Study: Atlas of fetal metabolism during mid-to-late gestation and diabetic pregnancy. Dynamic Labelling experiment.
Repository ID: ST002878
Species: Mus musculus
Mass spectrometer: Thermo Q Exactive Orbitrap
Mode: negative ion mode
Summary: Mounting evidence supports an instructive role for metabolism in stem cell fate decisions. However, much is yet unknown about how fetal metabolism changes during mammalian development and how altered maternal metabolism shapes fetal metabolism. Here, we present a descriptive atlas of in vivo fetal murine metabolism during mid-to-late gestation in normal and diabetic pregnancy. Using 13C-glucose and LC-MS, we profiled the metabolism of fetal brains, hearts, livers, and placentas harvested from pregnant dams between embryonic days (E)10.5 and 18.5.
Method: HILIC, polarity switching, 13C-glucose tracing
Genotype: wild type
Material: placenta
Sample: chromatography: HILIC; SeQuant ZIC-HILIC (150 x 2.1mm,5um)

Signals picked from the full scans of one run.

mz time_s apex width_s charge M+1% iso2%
72.9682 395 1.5e6 59 - - -
374.7714 395 1.5e6 32 1 3 34
276.8523 395 1.1e6 35 - - -
336.8160 395 8.2e5 35 1 5 34
87.0072 395 6.4e5 16 - - -
216.9144 395 5.6e5 38 - - -
430.7375 395 5.5e5 32 - - -
156.9119 395 3.8e5 44 - - -
512.6826 395 3.3e5 28 - - -
414.7638 395 3.2e5 32 - - -
357.7926 395 2.8e5 32 - - -
285.8528 395 2.6e5 38 - - -
182.9298 395 2.6e5 72 - - -
278.8504 395 2.4e5 38 - - -
282.9250 395 2.3e5 13 - - -
432.7356 395 2.3e5 32 - - -
303.8246 395 2.2e5 32 - - -
346.0542 398 5.6e7 13 1 11 3
384.0099 398 1.0e7 13 1 11 6
139.9739 398 3.2e6 62 1 3 7
421.9657 398 2.7e6 13 1 11 14
134.0454 398 1.5e6 13 - - -
459.9214 398 1.0e6 13 - - -
138.9399 398 9.6e5 75 - - -
368.0358 398 8.7e5 13 - - -
358.7976 398 7.3e5 32 - - -
301.8265 398 7.3e5 35 - - -
349.0640 398 7.2e5 13 - - -
405.9917 398 5.8e5 13 - - -
483.9656 398 4.8e5 13 - - -
177.9298 398 4.0e5 41 - - -
559.8768 398 3.8e5 13 - - -
172.9244 398 3.7e5 38 - - -
254.8704 398 3.0e5 32 - - -
78.9571 398 2.9e5 10 - - -
443.9474 398 2.7e5 13 - - -
521.9210 398 2.4e5 13 - - -
461.9188 398 2.2e5 13 - - -
351.0706 398 2.2e5 10 - - -
195.0495 401 6.9e6 13 1 7 -
233.0055 401 4.6e5 13 - - -
224.9671 401 4.2e5 22 - - -
183.0162 405 7.7e6 19 1 11 8
131.0446 405 2.7e6 12 1 5 -
320.9284 405 1.4e6 15 1 10 20
238.9828 405 1.3e6 19 1 11 17
169.0005 405 1.1e6 12 - - -
113.0340 405 6.5e5 12 - - -
306.9128 405 4.5e5 12 - - -
114.0181 405 3.7e5 12 - - -
304.9546 405 3.5e5 16 - - -
237.8631 405 3.1e5 38 - - -
223.0087 405 2.4e5 19 - - -
458.8399 405 2.2e5 16 - - -
145.0602 408 2.0e7 28 1 12 10
662.0988 408 2.8e6 15 1 27 9
540.0511 408 2.7e6 15 1 20 8
127.0497 408 2.4e6 28 1 10 8
130.0494 408 2.3e6 19 1 6 5
578.0067 408 1.2e6 15 1 20 10
167.0421 408 7.0e5 22 1 10 -
148.0703 408 4.6e5 28 - - -
376.8943 408 3.6e5 19 - - -
121.0391 408 3.2e5 16 - - -
756.0207 408 3.1e5 15 1 27 -
109.0391 408 2.7e5 44 - - -
700.0541 408 2.2e5 15 1 25 -
125.0340 408 2.2e5 38 - - -
324.0921 411 1.5e7 13 1 12 2
362.0478 411 2.6e6 13 1 11 -
286.0590 411 2.3e6 13 1 22 13
116.0337 411 1.8e6 13 - - -
91.0489 411 9.1e5 22 - - -
236.0762 411 7.6e5 13 - - -
242.0058 411 7.4e5 13 - - -
292.0791 411 7.3e5 13 - - -
166.0163 411 6.1e5 13 - - -
89.0422 411 3.7e5 40 - - -
279.9618 411 3.6e5 13 - - -
186.0392 411 3.5e5 13 - - -
108.0109 414 1.7e6 25 - - -
188.0548 414 1.2e6 13 - - -
306.0749 414 9.7e5 13 1 9 -
161.0438 414 4.7e5 13 - - -
288.0744 417 2.5e5 28 1 25 13
146.0442 420 3.0e7 16 1 16 13
346.0541 420 1.8e7 13 - - -
184.0002 420 1.2e7 13 1 14 11
128.0337 420 7.7e6 16 1 13 6
102.0545 420 4.7e6 16 - - -
239.9668 420 1.6e6 13 1 13 12
168.0261 420 1.3e6 16 1 16 11
321.9124 420 1.1e6 13 1 17 20
103.0578 420 9.3e5 13 - - -
348.0600 420 4.9e5 13 - - -
223.9926 420 3.7e5 13 - - -
305.9385 420 3.2e5 13 - - -
104.0612 420 2.9e5 13 - - -
377.8785 420 2.8e5 13 - - -
412.0296 420 2.4e5 16 - - -
349.0640 420 2.3e5 13 - - -
88.0388 423 7.8e6 9 - - -
315.0697 423 5.4e5 12 - - -
325.1236 423 4.2e5 31 1 28 22
353.0253 423 3.9e5 12 - - -
403.1466 423 2.4e5 12 - - -
441.1024 423 2.2e5 12 - - -
171.0048 426 9.8e6 18 1 3 -
256.0943 426 2.3e6 18 1 9 -
318.0943 426 1.9e6 18 1 10 -
197.0205 426 1.8e6 18 1 5 -
208.9608 426 1.4e6 22 1 4 7
305.9289 426 8.7e5 22 - - -
242.0785 426 4.4e5 18 - - -
226.0471 426 4.0e5 18 - - -
267.0710 426 2.7e5 15 - - -
314.0859 426 2.6e5 15 - - -
246.9168 426 2.5e5 22 - - -
190.9501 426 2.2e5 22 - - -
88.0388 429 8.9e6 18 - - -
168.0165 429 5.6e6 18 1 4 7
130.0606 429 3.7e6 18 1 4 -
223.9831 429 1.1e6 15 1 3 14
387.1632 429 8.3e5 15 1 13 -
299.0861 429 7.9e5 15 - - -
152.0425 429 7.4e5 18 - - -
367.1029 429 6.0e5 25 - - -
87.0072 429 5.2e5 37 - - -
179.0545 429 4.2e5 37 1 22 15
373.1233 429 4.2e5 25 1 24 17
267.9732 429 3.5e5 18 - - -
113.0228 429 3.5e5 37 - - -
152.9941 429 3.4e5 18 - - -
289.9549 429 3.3e5 18 - - -
230.0170 429 3.2e5 18 - - -
310.1242 429 2.9e5 15 - - -
208.0091 429 2.7e5 18 - - -
368.1059 429 2.6e5 25 - - -
337.0419 429 2.6e5 15 - - -
340.0300 429 2.4e5 15 - - -
125.0163 432 3.6e6 19 1 5 4
110.9837 432 2.4e6 15 - - -
78.9575 432 2.3e6 19 - - -
98.0054 432 9.6e5 19 - - -
191.0182 432 6.7e5 50 1 6 -
228.0797 432 4.2e5 15 - - -
112.0500 432 3.8e5 25 - - -
206.9621 432 3.6e5 15 - - -
284.0974 432 3.4e5 21 1 30 18
148.9395 432 3.0e5 15 - - -
247.0381 435 3.3e5 16 - - -
132.0286 439 1.4e7 12 1 16 10
169.9846 439 4.0e6 12 1 13 8
104.0337 439 3.1e6 31 1 6 -
115.0021 439 7.9e5 12 1 13 7
160.0599 439 7.3e5 12 - - -
154.0105 439 6.7e5 12 1 14 8
225.9511 439 5.5e5 12 1 12 15
114.0181 439 4.2e5 16 - - -
307.8970 439 3.3e5 12 - - -
135.0387 439 3.0e5 12 1 15 -
198.0159 439 2.3e5 12 - - -
209.9772 439 2.2e5 12 - - -
174.0392 442 7.1e6 13 1 7 -
96.9681 442 2.8e6 22 - - -
130.0494 442 6.9e5 13 - - -
188.0549 442 4.4e5 16 - - -
211.9952 442 4.4e5 13 - - -
122.9836 442 3.5e5 32 - - -
102.0545 445 2.0e6 16 - - -
168.0262 445 7.5e5 16 1 15 -
252.0033 445 5.6e5 28 1 6 7
214.0471 448 6.1e6 28 1 5 1
273.0370 448 2.6e6 13 1 7 -
298.0224 448 3.1e5 19 - - -
310.9926 448 2.4e5 13 - - -
110.9837 451 1.1e6 13 - - -
112.0388 451 8.4e5 16 1 11 6
300.0476 451 8.1e5 16 - - -
182.0572 454 1.9e6 35 1 5 1
74.0232 454 5.5e5 26 - - -
244.0578 454 5.0e5 32 - - -
174.0392 461 3.4e6 13 1 7 -
171.0048 461 1.7e6 13 1 7 -
334.1240 461 9.7e5 23 1 13 2
274.1033 461 5.6e5 23 1 18 -
130.0493 461 3.9e5 13 - - -
558.0615 464 7.4e5 24 1 21 7
174.0868 464 5.2e5 20 1 13 -
236.0761 464 3.0e5 26 1 9 -
487.0976 468 3.5e6 24 1 16 3
428.0243 468 3.3e6 24 1 12 3
166.0277 468 2.0e6 14 1 3 4
131.0810 468 1.3e6 20 1 8 3
525.0532 468 3.5e5 17 1 14 -
429.0558 468 3.4e5 24 1 13 -
204.9117 468 2.5e5 102 - - -
509.0792 468 2.2e5 24 1 16 -
117.0178 471 2.0e6 13 1 15 10
323.0271 475 3.1e6 27 1 12 3
94.9791 475 2.1e6 27 - - -
193.0338 475 5.7e5 30 1 9 -
210.0271 475 5.7e5 24 - - -
116.0449 475 3.4e5 14 - - -
280.1025 475 2.7e5 20 1 12 -
644.0271 478 3.4e5 17 1 22 15
606.0714 481 1.0e7 23 1 23 9
302.5322 481 3.0e6 20 2 22 -
628.0531 481 5.3e5 17 1 24 8
111.0184 481 3.8e5 24 - - -
494.0446 481 3.6e5 20 1 16 6
563.0656 481 3.5e5 20 1 19 9
612.0912 481 3.2e5 23 1 19 10
290.0869 481 2.3e5 23 - - -
147.0282 485 4.1e6 14 1 9 -
129.0177 485 1.8e6 14 1 8 -
613.1368 485 1.5e6 23 1 26 8
243.0261 485 4.2e5 27 1 7 -
482.1256 488 3.1e5 17 1 17 -
177.9661 488 2.7e5 23 - - -
318.9852 488 2.3e5 17 - - -
426.0201 491 9.3e6 23 1 12 -
78.9575 491 8.3e6 36 - - -
346.0540 491 8.3e5 23 1 12 3
303.0115 491 6.8e5 20 1 4 -
448.0019 491 3.0e5 19 1 15 -
203.0658 491 2.2e5 13 - - -
140.0101 495 2.4e7 23 1 2 1
94.9791 495 2.2e6 46 - - -
134.0455 495 8.8e5 23 1 5 -
281.0296 495 8.2e5 23 - - -
161.9921 495 4.8e5 23 - - -
78.9575 498 9.8e6 16 - - -
333.0576 498 2.6e6 13 1 10 3
237.9873 498 1.6e6 13 - - -
259.9693 498 8.5e5 16 - - -
314.0174 498 7.0e5 16 1 8 -
219.9766 498 4.3e5 16 - - -
96.9680 501 1.3e7 13 1 0 -
165.0176 501 1.8e6 13 1 8 -
229.0104 501 1.4e6 23 1 9 5
322.0429 501 9.5e5 23 1 10 -
121.0278 501 8.7e5 16 1 7 -
347.0379 501 5.6e5 23 1 17 9
122.9052 501 4.9e5 26 - - -
117.0084 501 3.3e5 13 - - -
140.9157 501 2.2e5 26 - - -
133.0125 504 2.9e7 30 - - -
115.0020 504 6.6e6 30 - - -
134.0159 504 5.4e6 30 1 4 18
135.0194 504 3.2e6 30 1 2 4
116.0054 504 1.2e6 30 - - -
275.0204 504 2.9e5 10 - - -
71.0123 504 2.5e5 30 - - -
230.9953 508 5.9e5 16 1 8 -
96.9680 511 1.8e7 17 1 0 1
194.9449 511 2.3e6 16 - - -
176.9343 511 2.2e6 23 - - -
274.1396 511 1.0e6 16 1 12 -
216.9269 511 8.3e5 23 - - -
560.1372 511 6.3e5 23 1 22 5
314.9039 511 5.0e5 20 - - -
292.9221 511 4.4e5 13 - - -
118.9499 511 3.7e5 33 - - -
198.9163 511 3.6e5 26 - - -
336.8856 511 2.2e5 23 - - -
445.0508 514 2.2e6 20 1 12 -
207.0131 514 1.5e6 13 1 6 -
423.0202 514 8.8e5 13 1 13 -
124.0057 514 7.4e5 17 - - -
195.9906 514 5.0e5 13 - - -
152.0006 514 3.4e5 17 - - -
349.0199 518 3.6e5 20 1 24 13
265.0413 518 2.5e5 27 - - -
259.0212 521 1.6e6 27 1 22 13
629.1318 521 7.5e5 17 1 26 6
262.0313 521 2.6e5 27 - - -
482.0996 524 2.6e6 20 1 17 7
289.0317 524 1.2e6 23 1 29 22
240.5460 524 3.8e5 20 2 18 -
321.0617 524 3.3e5 13 - - -
292.0418 524 2.3e5 23 - - -
601.1356 524 2.2e5 27 1 21 -
179.0545 528 8.0e6 17 1 6 1
161.0439 528 1.2e6 17 1 6 -
241.0105 528 1.2e6 24 - - -
359.1177 528 3.6e5 13 - - -
201.0365 528 2.8e5 13 - - -
277.0317 528 2.3e5 13 - - -
395.0615 528 2.2e5 13 - - -
135.0282 531 1.2e7 30 1 5 1
341.1071 531 4.2e5 27 1 17 -
230.9954 531 2.9e5 17 - - -
503.1594 534 4.0e5 27 1 22 6
383.1177 534 2.2e5 27 1 14 -
565.0448 538 3.1e6 20 1 30 18
571.0649 538 5.8e5 20 1 13 5
568.0548 538 5.5e5 20 1 36 25
282.0191 538 4.6e5 20 2 28 -
132.0286 538 3.7e5 24 1 13 -
587.0269 538 2.3e5 20 1 31 17
425.0788 541 2.3e6 21 1 15 8
296.0067 541 3.8e5 37 1 8 5
362.0493 548 4.4e6 21 1 11 3
254.9805 548 1.1e6 17 1 7 4
384.0310 548 2.7e5 21 1 11 -
259.0213 552 3.1e6 21 1 17 9
241.0582 552 3.8e5 28 1 8 -
262.0313 552 3.0e5 17 1 25 18
265.0414 555 3.6e5 17 - - -
505.9857 558 5.0e6 17 1 12 4
402.9930 558 1.7e6 17 1 12 5
426.0203 558 1.3e6 17 1 12 4
275.0872 558 5.3e5 17 1 21 15
527.9678 558 4.7e5 17 1 13 5
146.0442 565 1.4e6 21 1 5 -
128.0337 565 3.4e5 21 1 4 -
665.2116 569 1.2e6 24 1 28 9
96.9586 572 3.8e5 17 - - -
154.9458 572 2.8e5 21 - - -
172.9564 575 3.9e5 24 - - -
88.9865 583 6.2e5 21 - - -
402.0089 583 5.0e5 17 1 8 -
288.9484 583 3.0e5 14 - - -
303.0821 583 2.2e5 17 1 11 -
184.9841 586 1.6e6 17 1 10 5
282.9518 586 5.3e5 10 - - -
187.9942 586 3.7e5 17 - - -
611.1417 589 2.1e7 17 1 26 10
305.0674 589 7.8e6 17 2 26 -
633.1235 589 1.5e6 17 1 24 9
709.1089 589 9.7e5 17 1 27 16
588.0721 589 8.3e5 20 1 20 7
306.0657 589 5.0e5 17 2 28 -
272.0877 589 4.6e5 17 1 12 -
731.0911 589 3.9e5 17 1 31 15
655.1053 589 3.5e5 17 1 27 9
293.5327 589 3.3e5 20 2 26 -
304.0595 589 3.2e5 17 - - -
351.0552 589 2.8e5 17 1 16 -
753.0731 589 2.3e5 17 1 33 -
94.9791 593 2.3e6 72 - - -
640.1369 593 1.1e6 17 1 25 8
289.0665 593 5.3e5 14 1 11 -
271.0560 593 5.1e5 14 - - -
96.9585 596 2.3e7 20 - - -
194.9260 596 1.8e6 10 - - -
216.9080 596 1.3e6 24 - - -
98.9543 596 1.2e6 24 - - -
174.9358 596 1.1e6 20 - - -
118.9404 596 1.0e6 24 - - -
252.9135 596 7.8e5 17 - - -
387.0333 596 4.0e5 10 - - -
554.1204 596 3.7e5 13 1 22 9
827.2640 596 3.5e5 23 1 38 12
353.0027 600 2.8e5 17 - - -
261.0716 600 2.4e5 17 - - -
158.9329 600 2.3e5 27 - - -
172.9564 613 6.2e5 34 - - -
154.9458 613 4.5e5 34 - - -
604.0671 620 1.7e6 17 1 28 16
301.5300 620 5.1e5 17 2 31 -
610.0870 620 3.0e5 17 1 13 -
607.0771 620 2.7e5 17 1 32 24
442.0150 623 1.3e6 21 1 11 4
194.9044 627 7.3e5 24 - - -
482.9589 627 7.2e5 17 1 11 4
535.0816 637 6.1e5 17 2 39 -
129.0177 637 5.9e5 27 - - -
356.3854 637 2.3e5 17 3 40 -
191.0181 640 2.5e7 16 - - -
192.0215 640 6.2e6 16 - - -
193.0247 640 5.5e6 16 - - -
111.0072 640 5.0e6 16 - - -
94.9791 640 2.4e6 61 - - -
194.0282 640 1.5e6 16 - - -
112.0105 640 1.5e6 16 - - -
173.0076 640 6.9e5 20 - - -
87.0072 640 5.7e5 16 - - -
195.0317 640 4.6e5 16 1 22 -
294.9919 640 4.4e5 16 1 20 25
234.9822 640 2.9e5 16 1 27 23
213.0002 640 2.6e5 16 1 26 21
114.0172 640 2.3e5 16 - - -
481.9749 640 2.3e5 17 - - -
338.9871 650 8.0e5 20 1 21 12
740.1843 650 2.4e5 13 1 32 13
201.1342 663 2.4e5 20 1 7 -
116.9270 684 2.7e6 47 - - -
194.9044 684 2.5e6 47 - - -
195.9044 684 4.0e5 47 1 8 2
272.8821 684 3.8e5 47 - - -
117.9271 684 2.8e5 47 1 6 -
579.0243 684 2.3e5 17 1 29 16
521.9808 687 4.7e5 17 1 12 6
94.9791 708 2.3e6 21 - - -
228.9305 719 4.4e5 130 - - -
323.1445 732 4.4e5 24 1 13 -
159.1123 739 3.3e5 20 1 7 -
188.9378 743 2.2e5 418 - - -
